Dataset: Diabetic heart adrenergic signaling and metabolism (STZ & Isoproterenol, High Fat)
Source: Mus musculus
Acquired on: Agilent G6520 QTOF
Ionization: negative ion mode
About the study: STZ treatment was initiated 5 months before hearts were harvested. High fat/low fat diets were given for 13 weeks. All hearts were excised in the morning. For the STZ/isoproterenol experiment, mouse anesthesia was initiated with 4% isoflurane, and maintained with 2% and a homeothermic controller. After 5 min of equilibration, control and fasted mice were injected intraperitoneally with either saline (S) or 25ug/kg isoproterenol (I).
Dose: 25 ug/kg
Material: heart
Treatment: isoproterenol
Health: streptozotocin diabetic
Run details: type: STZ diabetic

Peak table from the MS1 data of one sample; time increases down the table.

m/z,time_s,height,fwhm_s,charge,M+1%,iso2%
527.985,1203,1.0e3,15,-,-,-
449.014,1203,8.6e2,13,-,-,-
301.950,1203,8.4e2,10,-,-,-
561.956,1204,3.8e3,11,1,34,-
450.013,1204,3.4e3,13,-,-,-
360.058,1204,3.3e3,10,-,-,-
419.970,1204,3.0e3,14,-,-,-
428.032,1204,2.9e3,14,-,-,-
390.003,1204,1.5e3,14,-,-,-
192.980,1204,1.3e3,12,-,-,-
562.955,1204,1.1e3,12,-,-,-
1078.102,1204,1.1e3,10,1,57,-
773.032,1204,9.6e2,9,-,-,-
1100.083,1204,8.9e2,8,-,-,-
789.000,1204,8.8e2,10,-,-,-
753.048,1205,3.2e3,11,-,-,-
1062.127,1205,3.1e3,8,1,42,24
653.114,1205,2.1e3,10,-,-,-
435.047,1205,1.9e3,13,-,-,-
581.959,1205,1.2e3,15,-,-,-
138.972,1205,1.2e3,15,-,-,-
432.002,1205,1.2e3,15,-,-,-
483.979,1205,1.2e3,11,-,-,-
408.001,1205,1.0e3,12,-,-,-
1084.115,1205,9.4e2,8,1,49,-
606.058,1205,8.6e2,12,-,-,-
135.039,1205,8.5e2,13,-,-,-
1040.147,1206,2.0e3,10,1,42,-
717.059,1206,1.8e3,12,-,-,-
705.128,1206,1.0e3,9,1,36,-
254.019,1206,9.9e2,10,-,-,-
707.110,1206,9.3e2,6,-,-,-
107.032,1206,8.7e2,11,-,-,-
576.053,1207,2.4e3,12,1,24,-
588.048,1207,1.9e3,8,-,-,-
505.975,1207,8.3e2,10,-,-,-
813.047,1208,1.9e3,6,-,-,-
603.933,1208,1.4e3,12,-,-,-
529.974,1208,1.2e3,6,-,-,-
545.934,1208,1.0e3,6,-,-,-
